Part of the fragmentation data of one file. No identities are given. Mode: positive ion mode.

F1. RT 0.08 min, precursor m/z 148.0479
148.0483 100
139.0343 1
130.0290 1
121.0288 4
120.9810 1
120.9652 2
102.9707 4
93.9319 1
84.9603 19
84.0450 1
75.0453 1
65.8856 1

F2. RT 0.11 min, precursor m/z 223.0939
223.0943 100
205.0842 5
191.1048 8
165.0888 5
163.0738 8
125.0214 5
84.9605 11
84.0813 5
81.0707 4
73.9843 4
67.0886 4
61.9656 4
58.0660 5

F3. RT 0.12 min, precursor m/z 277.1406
277.1411 100
273.8630 4
262.9287 14
221.1175 5
180.1416 4
144.1891 4
95.9927 4
84.9604 4
81.9647 4
80.0189 4

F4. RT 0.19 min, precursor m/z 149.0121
121.0287 17
120.9812 5
102.9708 15
84.9604 100
65.0394 3

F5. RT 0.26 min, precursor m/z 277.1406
277.1411 100
262.9288 15
233.9653 5
203.0590 4
154.1761 4
132.0391 4
121.9756 4
84.9602 4
69.9151 3
66.9644 3
66.0826 3
65.0805 4

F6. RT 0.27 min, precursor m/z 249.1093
249.1099 100
231.0986 4
203.1044 12
191.0681 7
184.0772 4
139.1397 4
90.8687 3
84.9603 5
80.1013 4
50.9124 3

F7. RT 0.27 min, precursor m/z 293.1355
293.1360 100
276.7408 5
250.1648 4
235.0950 7
203.2581 5
164.1941 4
150.8482 4
123.0422 4
111.0612 6
67.0097 4
62.9826 4

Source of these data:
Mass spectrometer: Q Exactive
Preparation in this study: Chemical standards in a 96-well plate analysed by LC-MS/MS on a Q Exactive, positive mode.
Run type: standard
Method: positive mode, Q Exactive
Material: chemical standard
Study: MSMS-Chooser - GNPS00004
